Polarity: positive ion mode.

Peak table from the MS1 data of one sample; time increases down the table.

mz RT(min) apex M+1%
647.641 17.63 3.0e1 -
633.601 17.63 3.0e1 -
549.526 17.63 2.7e1 -
625.645 17.63 2.6e1 -
682.632 17.63 2.6e1 -
508.494 17.63 2.5e1 -
572.520 17.63 2.3e1 -
605.907 17.64 3.3e1 -
537.523 17.64 2.5e1 -
510.518 17.64 2.4e1 -
593.590 17.65 3.8e1 -
609.612 17.65 3.5e1 -
537.920 17.65 3.0e1 -
637.643 17.65 2.9e1 -
615.564 17.65 2.7e1 -
726.688 17.65 2.0e1 -
521.485 17.65 2.0e1 -
124.092 17.65 1.8e1 -
661.650 17.66 3.2e1 -
601.547 17.66 3.1e1 -
573.515 17.66 2.8e1 -
559.486 17.66 2.4e1 -
600.546 17.66 2.2e1 -
745.710 17.66 2.1e1 -
493.453 17.66 1.4e1 -
688.674 17.67 4.4e1 -
562.542 17.67 4.0e1 -
145.996 17.67 2.0e1 -
1110.758 17.67 1.1e1 -
654.621 17.67 3.3e1 -
537.530 17.67 2.7e1 -
599.540 17.67 2.6e1 -
655.599 17.67 2.2e1 -
906.818 17.67 2.2e1 -
102.093 17.67 2.1e1 -
945.843 17.67 1.5e1 -
970.717 17.67 1.2e1 -
709.693 17.67 1.2e1 -
702.688 17.68 4.5e1 -
540.547 17.68 4.4e1 -
611.636 17.68 3.3e1 -
659.619 17.68 3.0e1 -
802.797 17.68 2.7e1 -
561.521 17.68 2.4e1 -
560.536 17.68 2.3e1 -
585.522 17.68 2.1e1 -
494.474 17.68 1.9e1 -
644.611 17.69 4.5e1 -
609.474 17.69 4.1e1 -
534.503 17.69 3.7e1 -
602.559 17.69 3.6e1 -
677.673 17.69 3.6e1 -
510.509 17.69 3.4e1 -
539.540 17.69 3.0e1 -
627.563 17.69 2.8e1 -
754.714 17.69 1.5e1 -
468.459 17.69 1.3e1 -
589.550 17.70 3.3e1 -
575.535 17.70 3.2e1 -
533.489 17.70 2.5e1 -
102.129 17.70 1.7e1 -
522.510 17.71 3.6e1 -
673.892 17.71 2.7e1 -
498.503 17.71 2.2e1 -
326.878 17.71 2.0e1 -
518.484 17.71 1.7e1 -
621.607 17.72 3.6e1 -
663.651 17.72 3.4e1 -
484.491 17.72 2.4e1 -
610.469 17.72 2.1e1 -
974.815 17.72 1.6e1 -
431.936 17.72 1.4e1 -
576.553 17.72 4.6e1 -
548.510 17.72 4.4e1 -
577.550 17.72 4.3e1 -
562.529 17.72 4.0e1 -
563.539 17.72 3.9e1 -
535.508 17.72 3.0e1 -
870.762 17.72 1.8e1 -
515.440 17.72 1.4e1 -
485.375 17.72 1.1e1 -
553.558 17.73 3.4e1 -
629.577 17.73 3.2e1 -
586.531 17.73 2.3e1 -
809.876 17.73 1.9e1 -
685.657 17.73 1.6e1 -
482.475 17.73 1.6e1 -
1006.766 17.73 1.2e1 -
607.597 17.74 4.6e1 -
605.575 17.74 4.4e1 -
690.692 17.74 4.3e1 -
551.535 17.74 3.3e1 -
512.523 17.74 2.3e1 -
505.442 17.74 2.1e1 -
710.649 17.74 1.8e1 -
170.103 17.74 1.2e1 -
630.598 17.75 4.1e1 -
567.578 17.75 3.7e1 -
589.545 17.75 3.5e1 -
724.674 17.75 2.1e1 -
506.484 17.75 2.0e1 -
496.511 17.75 1.7e1 -
658.625 17.76 3.8e1 -
273.178 17.76 3.6e1 -
401.950 17.76 2.0e1 -
359.252 17.76 1.5e1 -
527.543 17.76 1.4e1 -
619.605 17.77 4.1e1 -
524.523 17.77 3.9e1 -
628.589 17.77 2.7e1 -
625.556 17.77 2.5e1 -
506.469 17.77 2.4e1 -
557.478 17.77 2.2e1 -
660.640 17.78 4.6e1 -
129.992 17.78 3.1e1 -
570.601 17.78 3.0e1 -
625.658 17.78 1.9e1 -
487.393 17.78 1.9e1 -
504.468 17.78 1.6e1 -
543.459 17.78 1.3e1 -
410.808 17.82 4.6e1 -
363.807 17.82 2.1e1 -
126.970 17.83 3.8e1 -
246.874 17.83 3.4e1 -
124.965 17.83 3.0e1 -
108.963 17.83 2.1e1 -
420.807 17.84 4.5e1 -
127.968 17.84 2.0e1 -
528.671 17.85 1.0e1 -
159.972 17.86 4.2e1 -
520.721 17.86 2.7e1 -
196.001 17.86 1.9e1 -
178.991 17.87 1.6e1 -
313.822 17.88 3.6e1 -
137.968 17.88 2.2e1 -
293.864 17.89 4.5e1 -
171.993 17.89 3.5e1 -
354.847 17.89 2.9e1 -
313.910 17.89 1.2e1 -
174.963 17.89 4.3e1 -
163.996 17.89 2.3e1 -
110.975 17.89 7.1e0 -
153.011 17.90 2.7e1 -
469.719 17.90 8.1e0 -
294.871 17.91 3.0e1 -
105.964 17.91 1.1e1 -
199.993 17.92 2.2e1 -
244.890 17.92 1.4e1 -
523.723 17.92 7.1e0 -
112.963 17.93 4.5e1 -
127.463 17.93 1.5e1 -
112.520 17.93 1.1e1 -
346.795 17.94 9.5e0 -
410.782 17.94 1.9e1 -
286.904 17.94 1.4e1 -
117.936 17.94 1.3e1 -
187.965 17.94 1.2e1 -
146.980 17.95 2.9e1 -
125.475 17.95 1.5e1 -
611.665 17.95 7.1e0 -
609.685 17.95 5.1e0 -
512.833 17.96 2.9e1 -
285.901 17.96 2.1e1 -
470.806 17.96 6.1e0 -
172.000 17.97 4.5e1 -
112.022 17.97 4.3e1 -
276.903 17.97 3.6e1 -
109.024 17.97 2.4e1 -
435.736 17.97 2.0e1 -
102.096 17.97 1.4e1 -
409.784 17.97 1.2e1 -
478.728 17.97 1.0e1 -
494.815 17.98 3.5e1 -
493.743 17.98 8.1e0 -
183.992 17.99 3.1e1 -
554.728 17.99 9.1e0 -
100.014 17.99 8.1e0 -
369.789 17.99 5.1e0 -
153.006 18.00 2.5e1 -
277.918 18.00 1.3e1 -
127.459 18.00 1.1e1 -
141.000 18.00 1.0e1 -
435.723 18.00 1.2e1 -
102.509 18.00 5.1e0 -
180.998 18.01 2.6e1 -
148.478 18.01 1.2e1 -
223.995 18.01 9.3e0 -
378.793 18.01 5.4e0 -
484.730 18.01 5.1e0 -
110.523 18.02 4.5e1 -
294.872 18.02 1.2e1 -
480.736 18.03 3.6e1 -
509.720 18.03 3.0e1 -
100.512 18.03 2.2e1 -
136.464 18.03 1.8e1 -
100.939 18.03 8.1e0 -
144.988 18.04 2.7e1 -
262.874 18.04 2.0e1 -
597.650 18.04 1.8e1 -
124.961 18.04 8.1e0 -
